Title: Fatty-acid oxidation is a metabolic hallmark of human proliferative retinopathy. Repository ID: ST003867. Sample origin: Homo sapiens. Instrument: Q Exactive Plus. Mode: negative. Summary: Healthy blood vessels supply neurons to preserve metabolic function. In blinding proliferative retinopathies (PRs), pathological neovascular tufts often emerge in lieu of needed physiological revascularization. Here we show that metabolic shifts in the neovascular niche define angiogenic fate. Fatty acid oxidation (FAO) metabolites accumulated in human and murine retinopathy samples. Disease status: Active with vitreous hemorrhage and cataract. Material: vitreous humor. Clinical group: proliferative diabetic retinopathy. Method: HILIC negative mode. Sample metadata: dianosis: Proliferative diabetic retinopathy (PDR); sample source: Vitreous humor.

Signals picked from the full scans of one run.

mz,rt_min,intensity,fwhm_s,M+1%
155.002,8.07,2.4e6,6,-
76.970,8.10,2.0e6,3,-
94.981,8.14,8.6e6,7,-
155.002,8.16,2.5e6,14,-
165.019,8.16,4.9e6,6,9
121.030,8.18,2.5e6,6,-
94.981,8.28,8.0e6,2,-
254.982,8.29,2.6e6,5,5
94.981,8.33,8.0e6,1,-
94.981,8.38,8.0e6,2,-
94.981,8.40,8.6e6,4,-
471.159,8.40,3.7e6,9,24
76.970,8.40,2.0e6,14,-
94.981,8.46,8.5e6,1,-
94.981,8.50,8.5e6,3,-
94.981,8.57,8.5e6,4,-
76.970,8.65,2.0e6,5,-
94.981,8.67,9.2e6,3,-
94.981,8.70,8.3e6,1,-
94.981,8.73,9.1e6,3,-
76.970,8.73,1.9e6,2,-
154.947,8.78,7.3e6,42,-
76.970,8.85,2.0e6,2,-
94.981,8.88,9.1e6,9,-
116.929,8.95,2.3e6,6,-
194.906,8.95,2.7e6,14,-
76.970,8.96,2.0e6,2,-
94.981,8.98,9.1e6,2,-
175.043,9.00,1.8e7,17,-
94.981,9.09,9.0e6,6,-
76.970,9.09,2.0e6,2,-
94.981,9.10,9.1e6,2,-
76.970,9.12,2.0e6,2,-
94.981,9.13,8.7e6,2,-
94.981,9.14,8.6e6,1,-
76.970,9.17,2.0e6,3,-
94.981,9.20,8.3e6,1,-
94.981,9.22,9.8e6,3,-
173.958,9.22,5.2e6,121,-
76.970,9.22,2.0e6,2,-
172.958,9.25,5.2e7,121,-
232.925,9.25,9.5e6,79,0
154.947,9.25,8.3e6,34,0
232.979,9.25,2.0e6,113,-
94.981,9.27,9.5e6,3,-
76.970,9.27,2.2e6,3,-
175.043,9.30,1.6e7,6,-
174.955,9.30,3.5e6,115,-
155.002,9.30,3.0e6,60,-
94.981,9.33,9.3e6,6,-
85.029,9.40,2.8e6,2,-
191.013,9.41,3.7e6,2,-
85.029,9.41,3.3e6,2,6
191.011,9.42,3.9e6,7,-
94.981,9.42,5.0e6,3,-
191.008,9.43,2.0e6,7,-
193.024,9.44,8.5e6,15,-
217.003,9.44,5.4e6,17,-
94.981,9.44,5.0e6,2,-
112.012,9.44,3.6e6,6,-
129.019,9.45,7.2e6,5,6
85.029,9.46,3.4e6,2,-
191.020,9.46,6.0e8,15,7
111.009,9.46,6.7e7,15,-
173.009,9.46,1.1e7,16,7
129.019,9.49,7.4e6,3,-
87.009,9.51,9.3e6,14,4
141.017,9.51,4.5e6,6,-
191.011,9.51,3.9e6,8,-
112.012,9.51,3.6e6,4,-
85.029,9.51,3.5e6,1,-
85.029,9.52,2.9e6,1,-
191.012,9.53,3.6e6,9,8
191.027,9.55,3.4e6,14,-
129.019,9.56,6.4e6,2,-
85.029,9.56,2.8e6,5,-
112.012,9.58,2.9e6,3,-
129.019,9.59,5.7e6,2,-
191.013,9.59,2.3e6,4,-
141.017,9.62,4.6e6,2,-
141.017,9.63,5.0e6,2,-
129.019,9.63,3.3e6,3,-
94.981,9.69,7.2e6,13,-
175.043,9.71,1.3e7,5,-
141.017,9.71,4.9e6,11,6
94.981,9.75,8.0e6,4,-
94.981,9.80,7.8e6,3,-
85.029,9.82,4.1e6,2,-
94.981,9.84,8.2e6,2,-
85.029,9.84,5.9e6,2,-
85.029,9.85,6.2e6,1,4
111.009,9.85,3.6e6,5,-
173.009,9.86,1.7e7,6,7
129.019,9.86,1.6e7,5,6
94.981,9.89,8.1e6,10,-
141.017,9.91,4.7e6,15,5
310.036,9.93,2.6e6,11,-
175.043,9.94,1.4e7,14,-
175.043,9.96,1.3e7,17,-
94.981,10.04,7.6e6,2,-
94.981,10.06,7.6e6,1,-
141.017,10.16,4.4e6,2,-
141.017,10.18,4.3e6,5,-
94.981,10.19,7.7e6,1,-
94.981,10.23,8.2e6,1,-
175.043,10.25,1.2e7,1,-
94.981,10.28,8.1e6,3,-
175.043,10.28,1.3e7,18,-
141.017,10.28,4.1e6,4,-
94.981,10.34,8.4e6,4,-
141.017,10.34,4.2e6,2,-
141.017,10.42,4.1e6,6,-
172.958,10.45,6.3e7,330,-
154.947,10.45,8.9e6,70,0
94.981,10.45,8.2e6,7,-
232.979,10.45,2.6e6,321,-
141.017,10.46,3.8e6,11,6
175.043,10.56,1.1e7,12,-
94.981,10.56,7.8e6,2,-
343.046,10.64,4.1e6,7,17
94.981,10.67,8.1e6,1,-
141.017,10.67,3.6e6,3,-
94.981,10.70,8.5e6,4,-
141.017,10.70,3.5e6,2,-
141.017,10.76,3.6e6,5,-
94.981,10.80,8.6e6,4,-
175.043,10.82,1.0e7,55,-
141.017,10.82,3.5e6,7,-
154.947,10.93,9.4e6,152,0
94.981,10.93,8.9e6,3,-
173.958,10.93,6.3e6,319,-
141.017,10.93,3.6e6,2,-
141.017,10.96,3.3e6,3,-
94.981,10.97,8.6e6,1,-
94.981,11.01,8.4e6,2,-
141.017,11.01,3.4e6,2,-
94.981,11.05,8.3e6,4,-
174.955,11.10,4.3e6,311,-
141.017,11.10,3.4e6,6,-
94.981,11.15,8.3e6,1,-
94.981,11.19,8.8e6,3,-
94.981,11.25,8.4e6,2,-
232.925,11.29,1.7e7,264,-
141.017,11.29,3.1e6,5,-
233.924,11.29,2.5e6,263,-
292.946,11.29,2.3e6,264,-
94.981,11.29,9.0e6,6,-
141.017,11.31,2.8e6,3,-
94.981,11.36,8.6e6,2,-
94.981,11.38,8.5e6,4,-
94.981,11.45,8.3e6,1,-
94.981,11.47,8.0e6,1,-
141.017,11.52,2.7e6,2,-
94.981,11.55,8.0e6,5,-
94.981,11.62,7.7e6,2,-
141.017,11.68,2.5e6,1,-
94.981,11.76,8.4e6,1,-
94.981,11.79,7.8e6,2,-
175.043,11.79,6.9e6,96,-
141.017,11.79,2.7e6,6,-
141.017,11.82,2.4e6,1,-
94.981,11.86,8.0e6,1,-
141.017,11.86,2.6e6,3,-
94.981,11.88,8.0e6,2,-
94.981,11.92,7.6e6,2,-
292.892,11.94,5.9e6,216,-
141.017,12.00,2.4e6,1,-
141.017,12.06,2.5e6,4,-
370.869,12.08,3.0e6,181,-
94.981,12.16,7.9e6,8,-
141.017,12.16,2.3e6,2,-
141.017,12.20,2.2e6,4,-
94.981,12.24,7.6e6,2,-
141.017,12.27,2.2e6,2,-
94.981,12.28,7.9e6,3,-
94.981,12.36,7.9e6,2,-
141.017,12.36,2.2e6,2,-
94.981,12.39,8.1e6,4,-
310.902,12.42,5.6e6,214,-
141.017,12.42,2.2e6,1,-
141.017,12.44,2.4e6,3,-
94.981,12.50,8.1e6,2,-
141.017,12.50,2.3e6,3,-
141.017,12.55,2.1e6,3,-
94.981,12.56,7.6e6,2,0
141.017,12.60,2.2e6,2,-
94.981,12.60,7.3e6,1,-
141.017,12.63,2.3e6,1,-
120.022,12.70,1.5e7,8,1
142.017,12.70,8.6e6,8,1
164.012,12.70,7.9e6,8,19
94.981,12.70,7.8e6,2,-
329.031,12.70,4.0e6,8,17
120.523,12.70,2.3e6,5,-
141.017,12.70,2.1e6,6,-
141.017,12.74,2.0e6,1,-
94.981,12.86,6.8e6,2,0
141.017,12.86,2.0e6,2,-
141.017,12.89,2.1e6,2,-
141.017,12.99,2.2e6,3,-
